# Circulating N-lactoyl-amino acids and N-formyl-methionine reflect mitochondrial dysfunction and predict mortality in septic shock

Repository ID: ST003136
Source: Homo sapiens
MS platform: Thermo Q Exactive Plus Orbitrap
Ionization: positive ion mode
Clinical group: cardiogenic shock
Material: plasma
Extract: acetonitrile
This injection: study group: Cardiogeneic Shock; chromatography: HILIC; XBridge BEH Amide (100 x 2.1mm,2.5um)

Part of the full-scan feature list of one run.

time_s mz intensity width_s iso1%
883 233.201 2.2e4 9 -
884 256.300 4.2e6 9 18
884 230.248 3.1e5 7 14
884 224.095 1.1e5 56 -
884 375.098 5.0e4 72 -
884 242.284 4.4e4 8 -
884 315.067 4.3e4 30 -
884 311.163 3.1e4 56 -
884 228.269 3.1e4 6 -
884 329.030 2.9e4 52 -
884 214.032 2.5e4 51 -
886 88.076 1.2e6 22 -
886 338.163 5.1e4 53 -
886 270.279 4.1e4 8 -
886 324.147 3.4e4 81 -
886 293.105 2.9e4 56 -
886 342.975 2.8e4 57 -
886 395.920 2.5e4 53 -
886 296.116 2.5e4 52 -
886 362.305 2.3e4 5 -
887 272.295 4.9e4 8 -
887 291.087 2.4e4 124 -
888 202.216 1.1e5 8 -
888 156.175 2.4e4 7 -
889 122.081 1.1e6 26 -
889 360.985 7.3e4 64 -
889 302.982 5.1e4 55 -
889 174.185 3.7e4 10 -
889 280.121 3.0e4 68 -
889 318.059 2.7e4 42 -
889 381.168 2.3e4 54 -
891 359.124 2.6e5 73 14
891 337.142 2.3e5 110 15
891 289.071 1.1e5 74 12
891 391.960 1.0e5 31 26
891 386.124 1.0e5 69 -
891 243.134 8.0e4 85 -
891 364.142 7.9e4 55 15
891 408.179 6.7e4 55 20
891 310.131 5.4e4 76 -
891 235.092 5.3e4 29 -
891 278.106 4.5e4 74 -
891 226.107 3.8e4 88 -
891 316.082 3.5e4 60 -
891 205.170 3.3e4 13 -
891 474.893 3.0e4 43 -
891 190.957 3.0e4 46 -
891 287.092 3.0e4 63 -
891 338.019 2.9e4 47 -
891 390.964 2.8e4 31 -
891 344.113 2.7e4 73 -
891 302.103 2.6e4 48 -
891 294.100 2.6e4 43 -
891 210.074 2.5e4 71 -
891 435.179 2.3e4 50 -
892 188.958 3.3e4 50 -
892 308.116 3.2e4 65 -
895 266.105 8.5e4 89 -
895 275.094 6.5e4 56 -
895 248.095 3.5e4 55 -
895 270.315 3.1e4 16 -
895 402.098 2.8e4 47 -
896 88.076 1.4e6 6 -
896 122.081 1.1e6 6 -
896 100.112 3.8e5 43 -
896 191.154 1.4e5 14 15
896 288.087 7.5e4 48 -
896 312.155 5.3e4 46 18
896 290.105 3.9e4 56 -
896 127.075 2.7e4 41 -
896 412.890 2.7e4 46 -
896 432.179 2.5e4 47 -
896 292.127 2.3e4 77 -
896 469.938 2.2e4 37 -
897 165.139 7.4e4 10 -
897 346.131 4.4e4 55 -
899 630.549 2.4e4 14 49
900 130.159 5.0e5 9 -
901 177.139 1.8e5 10 13
901 185.165 3.5e4 10 -
902 88.076 1.5e6 17 5
902 122.081 9.6e5 17 -
902 74.096 6.5e5 517 5
902 118.123 5.8e5 190 -
902 137.107 2.3e5 13 8
902 120.081 2.3e5 12 8
902 315.087 2.7e4 56 -
904 265.116 4.9e4 44 -
905 130.159 2.5e6 7 8
906 136.112 3.8e4 9 -
906 346.946 3.2e4 60 -
908 144.982 2.8e5 76 -
908 338.884 2.4e4 55 -
909 591.922 2.4e4 41 -
910 596.878 2.4e4 44 -
912 146.980 1.3e5 73 -
912 700.627 6.7e4 20 52
912 518.900 4.5e4 44 33
912 102.128 2.3e4 35 -
912 244.933 2.2e4 65 -
914 705.582 2.2e4 16 49
914 517.904 2.2e4 43 -
917 415.211 3.0e4 22 -
917 512.948 2.7e4 33 -
921 513.945 5.5e4 38 -
925 100.112 5.0e5 29 -
925 263.081 3.3e4 16 -
927 82.052 2.3e7 4 -
927 83.060 7.7e6 4 -
929 124.087 6.4e8 5 -
929 85.040 1.9e7 4 -
929 99.055 6.3e6 5 -
